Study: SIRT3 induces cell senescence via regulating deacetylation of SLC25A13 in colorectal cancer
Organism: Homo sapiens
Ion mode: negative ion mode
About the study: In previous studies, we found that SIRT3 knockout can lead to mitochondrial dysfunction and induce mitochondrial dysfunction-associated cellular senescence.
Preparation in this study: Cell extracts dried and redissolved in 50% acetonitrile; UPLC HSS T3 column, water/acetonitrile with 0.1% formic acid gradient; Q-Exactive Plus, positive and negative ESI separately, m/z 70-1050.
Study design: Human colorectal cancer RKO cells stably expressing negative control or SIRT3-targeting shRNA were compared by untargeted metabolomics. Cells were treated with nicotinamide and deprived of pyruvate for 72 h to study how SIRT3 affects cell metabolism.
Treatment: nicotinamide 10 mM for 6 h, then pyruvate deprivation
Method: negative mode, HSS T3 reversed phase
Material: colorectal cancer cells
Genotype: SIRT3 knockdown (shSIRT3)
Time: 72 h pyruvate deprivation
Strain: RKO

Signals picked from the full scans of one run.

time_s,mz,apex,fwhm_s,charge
627,412.3164,7.7e5,5,-
627,133.0503,2.6e5,90,-
627,498.2885,1.6e5,21,-
627,135.0488,1.6e5,151,-
628,722.4955,1.6e5,16,-
629,169.9271,1.8e5,28,-
629,623.2576,1.7e5,49,-
630,504.2699,2.4e5,24,-
630,554.3074,1.8e5,23,-
630,289.0668,1.6e5,121,-
631,167.9300,4.5e5,42,-
631,255.1162,4.3e5,5,-
631,248.0964,4.0e5,5,-
631,96.8365,3.0e5,14,-
631,172.8662,2.8e5,29,-
631,536.2064,2.2e5,51,-
631,128.8762,1.8e5,48,-
632,146.9641,2.2e6,61,-
632,479.2956,1.7e6,81,-
632,132.8660,1.7e6,72,-
632,134.8633,9.7e5,73,-
632,685.1981,9.6e5,19,1
632,114.0542,1.7e5,7,-
633,253.1434,2.2e5,5,-
634,255.0652,5.3e5,7,-
634,227.1275,3.5e5,8,-
634,444.1733,2.0e5,4,-
634,221.0805,1.9e5,6,-
636,123.9002,5.6e5,119,-
636,136.8614,5.4e5,69,-
636,170.8691,4.1e5,32,-
636,173.1166,3.3e5,12,-
637,510.3185,3.9e5,60,-
637,546.2798,1.9e5,14,-
638,91.0282,2.1e5,7,-
638,973.6224,1.9e5,26,-
639,640.2535,4.2e5,31,-
639,181.9724,3.5e5,6,-
640,165.9773,1.6e6,5,-
640,248.0789,1.1e6,91,-
640,884.5345,5.0e5,59,-
640,263.8764,4.5e5,4,-
640,265.8742,3.4e5,4,-
640,126.8792,2.6e5,51,-
641,443.1694,2.0e6,5,1
641,489.1751,1.7e6,6,1
641,154.9887,2.5e5,4,-
641,249.0982,2.4e5,5,-
641,533.3008,1.8e5,23,-
642,183.0031,8.8e5,6,-
642,151.0383,3.3e5,7,-
642,931.6131,2.3e5,29,-
642,578.2844,1.7e5,20,-
643,568.2659,1.9e5,49,-
643,487.1596,1.8e5,9,-
643,685.2550,1.8e5,16,-
643,85.0276,1.6e5,9,-
644,686.2583,1.4e6,31,1
644,387.2850,1.0e6,5,-
644,229.1432,8.5e5,5,-
644,657.3878,7.2e5,9,1
644,558.3233,6.0e5,24,-
644,129.9739,3.3e5,64,-
644,592.2996,2.2e5,24,-
644,180.9219,2.0e5,23,-
644,685.2514,1.7e5,24,-
644,121.0389,1.6e5,6,-
645,540.2947,7.9e5,21,-
645,152.0335,6.2e5,6,-
645,475.1959,4.0e5,6,-
645,681.2562,1.8e5,22,-
646,857.5152,5.0e5,80,-
646,256.1907,3.8e5,4,-
646,255.2317,2.4e5,33,-
646,182.0079,2.1e5,28,-
647,557.3186,2.1e6,28,-
647,134.0454,2.0e6,160,-
647,1035.6601,1.8e6,15,1
647,491.1909,1.6e6,5,1
647,445.1850,4.8e5,5,-
647,578.3569,4.3e5,23,-
647,584.3554,3.9e5,22,-
647,135.0831,2.9e5,24,-
647,409.2345,2.2e5,37,-
647,539.9170,1.9e5,12,-
648,608.3158,1.8e6,27,1
648,690.2549,2.9e5,27,-
648,641.2565,1.8e5,17,-
649,310.1764,2.2e5,33,-
649,722.5108,1.8e5,20,-
649,198.0765,1.7e5,23,-
650,612.2585,7.1e5,26,1
650,282.0834,1.7e5,13,-
651,253.1434,8.5e5,6,-
651,886.5500,6.7e5,71,-
651,590.3447,2.2e5,30,-
651,579.3387,2.0e5,27,-
651,94.0028,1.8e5,11,-
651,104.0235,1.6e5,9,-
652,96.8355,5.6e5,22,-
652,146.0230,3.1e5,14,-
652,91.0282,2.6e5,15,-
652,647.3136,1.8e5,5,-
653,205.9356,3.0e5,30,-
654,468.2711,1.3e6,5,1
654,810.5262,7.9e5,76,1
654,447.0893,2.6e5,32,-
654,144.0284,2.0e5,12,-
654,747.4954,1.6e5,8,-
655,297.1517,2.2e6,89,1
655,601.3242,2.5e5,69,-
655,429.0785,2.4e5,39,-
656,556.3236,2.2e6,5,-
656,200.1178,1.4e6,9,1
656,258.1522,1.1e6,15,-
656,269.1383,9.6e5,8,-
656,528.2715,6.6e5,71,-
656,484.2656,5.6e5,4,-
656,173.1166,4.1e5,6,-
656,169.0853,2.8e5,9,-
656,858.5184,2.6e5,61,-
656,569.3524,2.1e5,23,-
656,213.0139,1.7e5,15,-
657,324.1990,1.0e6,5,1
657,105.0440,1.7e5,10,-
658,481.2556,5.9e5,97,-
658,203.9381,3.7e5,25,-
658,481.0403,3.4e5,5,-
658,315.1799,3.1e5,4,-
658,283.2268,1.8e5,23,-
659,297.1183,9.4e5,6,-
659,251.1129,4.9e5,5,-
659,439.3009,2.8e5,17,-
659,510.2892,2.1e5,40,-
660,885.5462,1.1e6,79,-
660,439.1510,5.3e5,6,-
660,558.2814,4.9e5,68,1
660,227.1275,2.8e5,10,-
660,329.2323,2.7e5,22,-
660,215.8671,1.6e5,10,-
661,786.5262,1.4e6,82,1
661,716.4123,4.7e5,4,-
661,195.8093,2.3e5,8,-
662,438.2978,1.1e6,18,-
662,289.0681,7.3e5,6,-
662,367.0105,5.3e5,5,-
662,197.8064,3.3e5,7,-
662,504.3078,3.2e5,41,-
662,91.0282,2.7e5,14,-
662,887.5539,2.4e5,22,-
662,172.0785,2.0e5,4,-
663,309.1730,1.2e6,39,-
663,177.0904,3.0e5,4,-
663,397.2248,2.3e5,56,-
663,290.1961,2.0e5,6,-
664,243.1589,1.0e6,5,-
664,187.1324,4.6e5,6,-
664,396.2408,3.4e5,4,-
664,494.2874,2.2e5,10,-
665,380.2193,7.4e5,6,-
666,270.2065,1.7e6,5,1
666,883.5312,8.5e5,88,-
666,480.3442,2.6e5,27,-
667,470.2871,4.4e5,4,-
667,526.2557,3.7e5,45,-
667,248.5805,3.4e5,79,-
667,582.3387,2.6e5,13,-
667,141.0175,1.8e5,9,-
668,422.2297,8.0e5,5,-
668,286.1285,6.1e5,4,-
668,760.5108,5.0e5,84,-
668,621.3022,4.0e5,48,-
668,595.2870,3.8e5,57,-
668,166.0492,3.8e5,16,-
668,583.2855,2.5e5,23,-
668,147.0658,1.8e5,22,-
668,249.0215,1.8e5,4,-
669,509.2865,7.7e5,104,-
669,468.2713,4.1e5,4,-
669,445.1853,3.3e5,4,-
669,554.2871,3.0e5,68,-
669,562.2220,2.2e5,19,-
669,453.2816,1.9e5,4,-
670,466.2920,1.6e6,20,1
670,491.1906,9.9e5,6,1
670,600.3215,9.3e5,85,-
670,855.6562,5.9e5,57,-
670,96.8364,4.3e5,11,-
670,193.0854,3.2e5,4,-
670,983.6431,2.1e5,13,-
670,112.0021,1.6e5,27,-
671,510.2812,1.9e6,6,1
671,448.3054,5.8e5,6,-
671,331.2477,5.2e5,5,-
671,530.2840,2.5e5,22,-
671,584.2973,2.1e5,54,-
672,473.1799,6.7e5,7,1
672,469.2553,3.6e5,61,-
673,612.3492,4.3e5,28,-
673,446.2298,3.8e5,4,-
674,529.2750,2.6e5,36,-
674,91.0283,2.6e5,29,-
674,181.0702,2.1e5,188,-
674,507.2902,2.0e5,51,-
674,303.1437,1.6e5,4,-
675,282.2063,9.3e5,4,-
675,749.5682,8.8e5,67,-
675,241.1432,6.3e5,6,-
675,673.3747,4.1e5,4,-
675,816.5721,4.0e5,52,-
675,582.2818,2.7e5,83,-
675,687.5410,2.2e5,22,-
675,163.8956,2.0e5,30,-
676,214.1335,8.3e5,8,-
676,534.2814,4.2e5,5,-
676,610.3698,3.6e5,20,-
676,200.0552,1.8e5,19,-
676,94.0280,1.6e5,14,-
677,491.1906,1.2e6,5,1
677,227.1275,4.2e5,6,-
677,299.1485,3.4e5,6,-
677,382.0710,2.0e5,4,-
677,817.6128,1.7e5,35,-
678,422.3261,1.7e6,4,-
678,583.3343,1.1e6,21,1
678,483.2711,5.4e5,74,-
678,313.2373,4.9e5,11,-
678,786.4927,2.4e5,12,-
678,846.5309,1.9e5,7,-
678,849.5439,1.6e5,8,-
679,556.3158,1.5e6,20,-
679,293.1782,1.3e6,35,-
679,173.9245,6.4e5,37,-
679,506.2871,6.2e5,72,-
679,351.2164,5.6e5,6,-
679,666.2689,2.2e5,15,-
679,130.0855,1.6e5,17,-
679,558.3116,4.8e5,23,-
679,712.2737,4.6e5,22,1
679,434.1749,4.4e5,25,-
679,552.2711,3.4e5,70,-
679,546.2817,3.2e5,17,-
679,598.3060,3.2e5,49,-
679,616.3599,3.1e5,11,-
679,435.2498,2.6e5,60,-
679,716.2706,2.0e5,8,-
679,856.6023,1.8e5,21,-
680,634.3313,1.9e6,20,1
680,638.2744,1.1e6,15,1
680,353.0475,8.4e5,5,-
680,825.5452,7.4e5,77,-
680,187.1324,6.4e5,5,-
680,763.5654,6.3e5,79,-
680,497.3465,4.5e5,5,-
680,604.3715,3.1e5,18,-
680,604.3005,2.6e5,14,-
680,507.2709,2.6e5,72,-
680,141.5871,2.0e5,15,-
680,281.2474,2.0e5,8,-
680,605.3545,1.8e5,10,-
681,620.2899,5.4e5,66,-
681,566.3076,3.1e5,20,-
681,259.1539,2.4e5,5,-
681,215.1638,1.8e5,6,-
682,496.3026,4.5e5,4,-
682,452.3129,3.7e5,18,-
682,147.0281,3.4e5,26,-
682,257.1747,2.6e5,9,-
682,453.1777,2.5e5,22,-
683,197.0188,4.8e5,5,-
683,586.3432,4.2e5,4,-
683,415.3162,3.4e5,5,-
683,857.6672,2.0e5,28,-
683,146.0440,1.8e5,18,-
683,465.3166,1.7e5,12,-
684,619.2865,1.4e6,67,-
684,772.5099,5.9e5,68,-
684,294.1783,5.2e5,6,-
684,544.3036,4.4e5,6,-
684,305.2475,2.8e5,21,-
684,272.1681,1.8e5,9,-
685,788.5404,8.6e5,77,-
685,287.2218,4.4e5,5,-
685,761.5138,2.7e5,49,-
685,405.1725,2.6e5,26,-
685,812.5387,2.2e5,63,-
686,424.2454,1.4e6,5,-
686,733.5475,3.1e5,65,-
686,554.3797,3.0e5,26,-
686,712.4897,2.9e5,21,-
686,838.5931,2.5e5,17,-
686,353.2321,2.5e5,14,-
686,570.2756,2.5e5,35,-
686,723.4980,2.4e5,45,-
686,872.5601,2.4e5,56,-
686,792.6017,2.3e5,23,-
686,819.5503,2.1e5,57,-
686,878.5877,1.8e5,15,-
687,762.5626,1.3e6,83,-
687,852.5724,6.7e5,70,1
687,537.3009,3.3e5,19,-
687,793.5337,2.8e5,67,-
687,818.5873,2.7e5,67,-
687,556.2683,2.2e5,68,-
687,87.9234,1.8e5,9,-
687,333.1342,1.8e5,35,-
687,96.0548,1.7e5,17,-
687,329.2326,1.7e5,21,-
687,113.0338,1.7e5,15,-
687,508.3390,1.6e5,10,-
688,522.2818,2.2e6,68,1
688,750.5249,2.2e6,68,1
688,524.3338,1.9e6,17,1
688,746.5508,1.1e6,65,-
688,798.5263,1.0e6,64,-
688,86.2840,5.3e5,77,-
688,89.3986,4.1e5,83,-
688,720.5351,4.1e5,50,-
688,511.3028,3.9e5,62,-
688,89.1747,3.8e5,80,-
688,763.5294,3.7e5,29,-
688,780.5632,3.7e5,46,-
688,816.6094,3.1e5,60,-
688,86.2824,2.8e5,77,-
688,870.5443,2.3e5,63,-
688,89.1731,2.1e5,78,-
688,89.2861,1.9e5,60,-
688,463.2819,1.9e5,34,-
688,89.3971,1.8e5,82,-
688,323.1674,1.7e5,17,-
689,828.5731,1.5e6,80,1
689,790.5936,1.5e6,70,-
689,597.3025,9.1e5,100,-
689,571.2869,7.8e5,41,-
689,788.5784,7.1e5,64,1
689,464.3135,6.8e5,12,-
689,267.1427,6.7e5,29,-
689,790.5563,6.5e5,73,-
689,789.5443,4.3e5,60,-
689,851.5604,3.0e5,57,-
689,821.5664,3.0e5,67,-
689,773.5133,2.9e5,58,-
689,815.5546,2.7e5,48,-
689,453.2802,2.4e5,4,-
689,83.0640,2.3e5,67,-
689,92.2893,2.1e5,31,-
689,153.8668,2.0e5,10,-
689,596.3912,1.9e5,29,-
690,569.2709,7.0e5,39,-
690,722.4943,6.0e5,47,-
690,328.2303,3.4e5,23,-
690,207.1376,3.3e5,6,-
690,502.2693,3.2e5,4,-
690,829.6399,3.1e5,64,-
690,856.6595,3.1e5,58,-
690,874.4871,1.8e5,31,-
691,266.1503,1.9e6,45,1
691,293.1783,1.3e6,27,-
691,799.5294,5.1e5,60,-
691,765.5811,3.6e5,60,-
691,736.5474,2.6e5,45,-
691,171.9453,2.0e5,46,-
692,524.2976,8.8e5,25,1
692,719.5320,8.8e5,59,-
692,492.3078,7.5e5,20,-
692,496.2663,6.9e5,37,-
692,854.5857,2.5e5,66,-
692,315.2529,1.9e5,10,-
693,762.5260,7.3e5,64,-
693,791.5970,7.1e5,72,-
693,850.5570,5.9e5,76,-
693,791.5598,3.3e5,35,-
693,612.3129,2.8e5,4,-
693,752.5316,2.7e5,59,-
693,86.3955,2.3e5,71,-
693,817.5759,2.2e5,40,-
693,86.0600,2.1e5,63,-
693,89.5101,1.8e5,15,-
693,183.9328,1.6e5,20,-
694,779.5596,1.1e6,84,-
694,96.8357,5.4e5,7,-
694,396.1594,5.4e5,19,-
694,287.2217,4.6e5,5,-
694,360.2743,4.4e5,5,-
694,630.3695,2.8e5,4,-
694,747.4972,2.4e5,28,-
694,299.2580,2.2e5,15,-
694,812.5778,1.7e5,15,-
695,448.2453,3.6e5,18,-
695,117.0539,1.7e5,6,-
696,475.1956,2.1e6,5,1
696,528.3560,2.3e5,15,-
696,493.3114,2.0e5,16,-
697,437.2387,8.9e5,5,-
697,764.5778,6.8e5,88,-
697,458.2756,6.3e5,5,-
697,410.2199,6.0e5,5,-
697,848.5386,4.9e5,18,1
697,640.3976,3.8e5,4,-
697,492.1794,3.8e5,4,-
